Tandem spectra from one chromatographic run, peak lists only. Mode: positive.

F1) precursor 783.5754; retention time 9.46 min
184.0738	0.504
343.1979	0.023
403.2819	1.000
404.2850	0.210
405.2828	0.024
780.5619	0.029

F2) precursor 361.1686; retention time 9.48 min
116.9823	0.177
130.9969	0.151
140.9884	0.143
143.0000	0.181
155.0158	0.139
157.0196	0.177
164.9853	0.248
169.0177	0.147
189.0072	0.227
201.0087	0.202
203.0202	0.508
219.1288	0.143
224.0330	0.172
229.0368	0.534
233.0626	0.168
241.0398	0.223
243.0414	0.193
243.0549	0.198
263.0580	0.416
264.0625	0.198
265.0790	0.244
281.0717	0.252
292.0976	0.164
337.2063	0.185
343.1925	0.412
343.2553	0.160
359.1633	0.798
361.1671	1.000

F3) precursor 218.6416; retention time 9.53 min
83.0801	0.138
98.9801	0.057
100.9879	0.099
110.0917	0.082
111.1116	0.099
116.9806	0.110
121.0991	0.074
131.0003	0.401
135.1025	0.046
149.0121	0.801
151.1091	0.071
166.1685	0.074
167.0219	0.691
167.1464	0.128
207.1331	1.000
216.1411	0.294
217.1079	0.302

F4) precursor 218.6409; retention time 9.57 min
83.0837	0.164
95.0876	0.069
97.1033	0.053
100.9887	0.042
111.0810	0.062
111.1218	0.049
112.9980	0.030
121.1049	0.086
123.1120	0.120
130.9982	0.208
134.9249	0.042
148.1205	0.046
149.0109	0.391
149.1309	0.056
163.1511	0.065
167.0248	0.130
198.1341	0.222
207.1332	1.000
208.1410	0.093
209.1296	0.076
216.1398	0.160
217.1038	0.160

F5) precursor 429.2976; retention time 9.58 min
112.0283	0.023
123.1181	0.014
132.0456	0.013
141.0179	0.013
150.0541	0.054
162.9415	0.016
163.0994	0.015
167.1385	0.016
185.0938	0.015
190.0361	0.016
198.0893	0.015
239.1808	0.014
262.1783	0.042
267.1912	0.019
320.2028	0.014
321.2385	0.016
339.2176	0.030
355.3429	0.015
367.2514	0.018
385.2642	0.018
390.0262	0.029
395.2467	0.038
397.7601	0.023
411.2952	0.013
427.2073	0.020
427.2488	0.032
427.3013	0.172
429.3000	1.000

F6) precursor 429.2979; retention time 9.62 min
125.0977	0.054
144.9810	0.103
150.0575	0.073
174.9897	0.152
177.1503	0.065
184.0710	0.128
246.0764	0.087
246.8573	0.090
262.1793	0.351
265.0696	0.057
303.1270	0.065
312.1564	0.060
328.1025	0.060
330.8432	0.068
337.1615	0.060
357.2422	0.071
369.1367	0.098
369.2150	0.196
371.1003	0.065
371.2442	0.057
383.9512	0.057
403.7968	0.084
426.3695	0.057
426.8190	0.141
427.1218	0.073
427.3001	1.000
427.7949	0.084
429.2990	0.837

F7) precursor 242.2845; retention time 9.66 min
85.1020	0.058
90.9683	0.063
105.0434	0.092
175.1534	0.081
176.9542	0.037
176.9776	0.050
179.9686	0.034
201.9752	0.060
210.8866	0.084
242.2872	1.000

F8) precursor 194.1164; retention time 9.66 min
85.0386	0.479
126.0934	0.562
135.0474	1.000
181.0493	0.521

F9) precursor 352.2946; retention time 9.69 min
81.0703	0.045
83.0861	0.045
89.0619	0.041
124.9989	0.102
125.1341	0.032
147.0118	0.030
149.1293	0.048
157.1199	0.057
174.9613	0.036
175.1427	0.048
184.0732	1.000
196.1418	0.072
219.1771	0.050
227.1900	0.034
256.2707	0.036
263.2403	0.036
264.1911	0.047
264.2195	0.032
264.2695	0.676
304.2009	0.082
328.1003	0.054
331.2207	0.048
331.3017	0.090
343.2890	0.179
343.7929	0.048
344.2945	0.039
349.3193	0.043
350.3096	0.168

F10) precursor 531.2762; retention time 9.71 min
92.0591	0.020
107.0880	0.034
111.0427	0.044
111.0686	0.022
119.0856	1.000
120.0665	0.023
120.0895	0.077
133.0659	0.176
158.0999	0.020
237.1636	0.030
260.0456	0.024
263.1271	0.112
264.1266	0.023
397.2032	0.118
398.2074	0.053
402.7876	0.023
411.1830	0.027
446.2997	0.022
491.0790	0.023
531.2758	0.275

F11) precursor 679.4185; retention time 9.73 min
124.9987	0.022
130.0873	0.009
131.0042	0.009
164.1173	0.008
184.0730	0.192
185.0766	0.009
202.0596	0.008
219.1773	0.046
264.2629	0.008
267.1216	0.011
301.2925	0.008
307.1890	0.008
323.1932	0.025
324.1855	0.017
348.2050	0.008
353.1704	0.010
380.1935	0.008
421.7227	0.008
434.1984	0.010
435.2025	0.013
466.4697	0.008
547.3129	0.014
547.4221	0.008
612.7693	0.009
624.9351	0.009
676.4164	0.028
677.4031	0.066
679.4210	1.000

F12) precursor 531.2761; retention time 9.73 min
81.0326	0.039
104.0615	0.027
115.0525	0.040
119.0845	1.000
120.0901	0.175
121.1036	0.042
132.9211	0.026
133.0642	0.133
134.0677	0.043
135.0813	0.049
217.1167	0.028
237.1634	0.023
243.1055	0.029
263.1298	0.130
264.1275	0.034
307.1175	0.023
328.1623	0.023
363.1802	0.032
365.1560	0.021
371.7570	0.023
397.2035	0.102
411.1801	0.031
447.2101	0.024
531.2739	0.395

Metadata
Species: Mus musculus
Instrument: Bruker impact HD (Q-TOF)
Preparation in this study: Tissue and biofluid extracts analysed by LC-MS/MS on a Bruker impact HD Q-TOF.
Study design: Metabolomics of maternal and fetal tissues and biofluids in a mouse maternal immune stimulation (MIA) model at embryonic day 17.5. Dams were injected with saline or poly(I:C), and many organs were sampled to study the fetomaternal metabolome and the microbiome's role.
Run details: treatment: poly(I:C) (maternal immune stimulation); material: fetal intestine; time: embryonic day 17.5
Dataset: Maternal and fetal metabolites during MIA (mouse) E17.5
